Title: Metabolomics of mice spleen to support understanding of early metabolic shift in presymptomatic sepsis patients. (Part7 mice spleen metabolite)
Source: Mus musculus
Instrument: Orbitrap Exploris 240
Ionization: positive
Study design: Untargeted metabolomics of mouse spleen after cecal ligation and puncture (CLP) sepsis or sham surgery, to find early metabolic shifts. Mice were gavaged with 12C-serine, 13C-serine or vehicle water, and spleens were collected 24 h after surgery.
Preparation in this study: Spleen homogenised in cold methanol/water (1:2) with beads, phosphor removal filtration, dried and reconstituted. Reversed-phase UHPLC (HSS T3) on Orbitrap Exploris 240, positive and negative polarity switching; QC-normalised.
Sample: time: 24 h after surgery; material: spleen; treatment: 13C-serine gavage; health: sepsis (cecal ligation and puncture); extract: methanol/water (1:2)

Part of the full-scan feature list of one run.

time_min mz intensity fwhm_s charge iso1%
6.88 699.982 3.9e5 3 - -
6.88 787.054 3.8e5 3 - -
6.88 520.764 3.7e5 3 - -
6.88 699.582 3.6e5 3 - -
6.88 534.762 3.3e5 3 - -
6.88 831.127 3.3e5 3 3 111
6.89 773.657 2.8e6 3 1 50
6.89 316.166 2.6e6 3 1 19
6.89 619.528 1.2e6 3 - -
6.89 352.166 1.1e6 3 - -
6.89 564.642 1.1e6 3 3 110
6.89 846.460 7.7e5 3 2 90
6.89 619.729 6.4e5 3 - -
6.89 364.223 6.1e5 4 - -
6.89 695.370 5.0e5 3 - -
6.90 267.132 1.8e6 3 - -
6.90 547.266 1.6e6 3 - -
6.90 200.128 1.6e6 3 - -
6.90 389.218 8.1e5 3 - -
6.90 411.200 7.6e5 3 - -
6.90 686.883 7.5e5 3 2 81
6.90 727.633 6.1e5 3 - -
6.90 691.402 5.9e5 3 2 76
6.90 676.335 5.4e5 4 2 47
6.90 332.218 4.9e5 5 - -
6.91 564.282 2.1e6 3 1 33
6.91 331.163 1.4e6 3 - -
6.91 727.383 7.0e5 4 - -
6.91 696.437 6.4e5 3 - -
6.92 511.347 3.1e6 3 - -
6.92 283.142 1.7e6 3 - -
6.92 72.081 1.7e6 3 - -
6.92 848.429 1.3e6 3 - -
6.92 589.290 9.5e5 3 - -
6.92 557.334 7.2e5 3 - -
6.92 686.722 7.1e5 4 3 106
6.92 548.326 5.9e5 3 - -
6.92 373.245 4.1e5 5 - -
6.92 72.082 3.5e5 3 - -
6.92 841.951 3.5e5 3 - -
